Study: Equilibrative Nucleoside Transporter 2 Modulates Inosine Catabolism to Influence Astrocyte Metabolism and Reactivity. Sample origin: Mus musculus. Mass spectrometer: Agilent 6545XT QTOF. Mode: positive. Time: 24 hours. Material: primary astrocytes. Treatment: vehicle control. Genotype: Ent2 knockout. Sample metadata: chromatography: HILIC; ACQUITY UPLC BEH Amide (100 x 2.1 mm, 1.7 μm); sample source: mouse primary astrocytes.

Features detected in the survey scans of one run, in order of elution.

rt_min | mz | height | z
15.16 | 119.087 | 3.2e2 | -
15.18 | 142.035 | 3.1e2 | -
15.18 | 78.956 | 2.9e2 | -
15.19 | 91.054 | 3.6e2 | -
15.19 | 109.101 | 3.2e2 | -
15.19 | 195.138 | 3.0e2 | -
15.19 | 112.076 | 2.7e2 | -
15.24 | 393.286 | 4.0e2 | -
15.24 | 77.039 | 3.4e2 | -
15.24 | 485.429 | 3.1e2 | -
15.24 | 101.008 | 2.6e2 | -
15.27 | 217.104 | 4.0e2 | -
15.28 | 153.138 | 3.7e2 | -
15.29 | 180.978 | 3.6e2 | -
15.29 | 97.065 | 6.6e2 | -
15.29 | 78.956 | 3.6e2 | -
15.29 | 101.060 | 2.6e2 | -
15.30 | 91.054 | 2.8e2 | -
15.30 | 184.920 | 2.6e2 | -
15.32 | 241.002 | 3.6e2 | -
15.35 | 77.038 | 3.9e2 | -
15.35 | 123.091 | 3.1e2 | -
15.35 | 142.035 | 2.6e2 | -
15.36 | 93.070 | 3.3e2 | -
15.37 | 425.362 | 3.1e2 | -
15.37 | 96.081 | 3.0e2 | -
15.39 | 391.284 | 3.2e2 | -
15.39 | 225.132 | 2.7e2 | -
15.40 | 99.044 | 3.4e2 | -
15.41 | 97.065 | 5.5e2 | -
15.41 | 104.071 | 2.7e2 | -
15.42 | 143.018 | 3.6e2 | -
15.44 | 263.145 | 3.4e2 | -
15.47 | 110.071 | 4.3e2 | -
15.47 | 77.038 | 3.4e2 | -
15.48 | 112.076 | 3.8e2 | -
15.49 | 104.071 | 3.8e2 | -
15.50 | 118.122 | 2.8e2 | -
15.53 | 78.956 | 3.3e2 | -
15.53 | 485.429 | 2.9e2 | -
15.54 | 184.920 | 3.3e2 | -
15.55 | 153.138 | 3.5e2 | -
15.57 | 101.060 | 2.9e2 | -
15.57 | 142.035 | 2.7e2 | -
15.58 | 195.123 | 3.7e2 | -
15.58 | 241.002 | 3.5e2 | -
15.59 | 104.071 | 2.8e2 | -
15.59 | 81.913 | 3.3e2 | -
15.59 | 94.065 | 2.7e2 | -
15.59 | 70.066 | 2.5e2 | -
15.60 | 124.076 | 5.0e2 | -
15.60 | 184.180 | 3.4e2 | -
15.65 | 82.914 | 4.2e2 | -
15.68 | 123.091 | 3.3e2 | -
15.68 | 93.070 | 3.3e2 | -
15.70 | 118.122 | 3.3e2 | -
15.70 | 241.002 | 3.3e2 | -
15.71 | 101.008 | 3.0e2 | -
15.74 | 156.139 | 3.5e2 | -
15.76 | 127.074 | 2.3e2 | -
15.78 | 391.284 | 2.8e2 | -
15.79 | 139.051 | 3.0e2 | -
15.79 | 78.955 | 3.0e2 | -
15.79 | 96.081 | 3.4e2 | -
15.80 | 112.076 | 3.4e2 | -
15.80 | 101.060 | 3.3e2 | -
15.82 | 93.070 | 3.6e2 | -
15.82 | 119.087 | 3.1e2 | -
15.83 | 77.038 | 4.5e2 | -
15.83 | 169.133 | 3.8e2 | -
15.86 | 217.104 | 3.8e2 | -
15.87 | 84.964 | 2.4e2 | -
15.93 | 99.044 | 3.2e2 | -
